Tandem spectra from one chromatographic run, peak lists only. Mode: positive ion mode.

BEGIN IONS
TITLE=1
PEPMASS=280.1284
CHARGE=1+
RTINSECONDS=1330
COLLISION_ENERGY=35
120.0824 7
132.9705 13
166.0813 1
235.0323 2
245.0098 3
262.2412 22
263.0665 100
END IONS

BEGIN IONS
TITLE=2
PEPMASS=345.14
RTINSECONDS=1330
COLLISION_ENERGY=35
164.8872 8
182.9613 100
245.1169 18
280.3035 11
307.3786 7
310.2385 9
325.0129 7
325.7587 7
326.6981 8
335.7291 8
END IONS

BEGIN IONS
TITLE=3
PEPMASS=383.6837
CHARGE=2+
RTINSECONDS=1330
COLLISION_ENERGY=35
232.9849 8
252.1284 7
261.1258 14
302.2672 44
374.9466 100
506.3413 54
601.3090 7
603.3369 52
604.3651 19
680.4028 8
END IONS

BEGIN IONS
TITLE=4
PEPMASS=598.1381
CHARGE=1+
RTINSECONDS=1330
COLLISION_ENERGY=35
232.0280 2
308.9984 5
326.8565 3
330.1660 5
348.2102 7
426.1382 2
444.2001 32
462.1304 100
463.0341 14
561.4565 1
END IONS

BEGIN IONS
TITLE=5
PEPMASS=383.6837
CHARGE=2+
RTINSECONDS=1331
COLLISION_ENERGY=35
136.0251 10
233.1195 10
261.1755 14
302.1796 23
374.9420 100
375.8504 12
506.2930 33
507.3487 7
603.3857 54
604.4851 18
END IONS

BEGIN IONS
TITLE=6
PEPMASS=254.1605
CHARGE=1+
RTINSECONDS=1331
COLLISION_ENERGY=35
166.1186 1
194.0634 68
195.0788 100
209.2117 1
212.1418 5
220.1068 5
237.1783 44
246.2042 1
END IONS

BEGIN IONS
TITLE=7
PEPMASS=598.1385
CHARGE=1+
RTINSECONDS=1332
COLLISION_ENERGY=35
326.9993 3
330.0868 9
348.2003 4
383.8793 3
440.7679 2
444.1714 33
462.1112 100
463.0671 10
483.3456 3
540.2401 2
END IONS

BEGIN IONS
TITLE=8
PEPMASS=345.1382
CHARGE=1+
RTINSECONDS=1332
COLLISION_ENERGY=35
129.0250 15
165.1493 7
183.1036 100
198.1410 11
226.9757 16
230.1400 11
301.2829 10
328.3335 9
333.0558 31
338.7792 21
END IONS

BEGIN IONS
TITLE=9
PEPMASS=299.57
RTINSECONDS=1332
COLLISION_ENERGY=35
126.9476 2
137.0039 100
156.0595 3
239.0983 5
249.8126 4
263.1083 3
268.2228 7
281.2767 9
282.0822 3
292.0885 5
END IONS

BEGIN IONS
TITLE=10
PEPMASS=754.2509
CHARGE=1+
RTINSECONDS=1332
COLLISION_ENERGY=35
295.0803 13
543.3550 8
571.3217 20
589.2161 65
607.2112 15
625.2697 37
687.5107 9
702.9531 7
718.1535 24
736.2913 100
END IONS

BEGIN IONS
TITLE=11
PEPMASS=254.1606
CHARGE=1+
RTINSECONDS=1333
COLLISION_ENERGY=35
194.0823 76
195.0914 100
212.1812 7
220.2182 6
235.9009 2
237.0939 64
END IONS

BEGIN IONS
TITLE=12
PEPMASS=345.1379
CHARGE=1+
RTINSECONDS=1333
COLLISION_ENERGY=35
165.1205 7
182.9209 100
212.9646 45
232.2462 8
255.1165 32
287.1616 9
304.2388 17
325.1978 11
326.9948 47
336.6599 7
END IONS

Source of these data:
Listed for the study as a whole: food metagenome, blank sample
Acquired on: LTQ-FT (Thermo Fisher Scientific)
This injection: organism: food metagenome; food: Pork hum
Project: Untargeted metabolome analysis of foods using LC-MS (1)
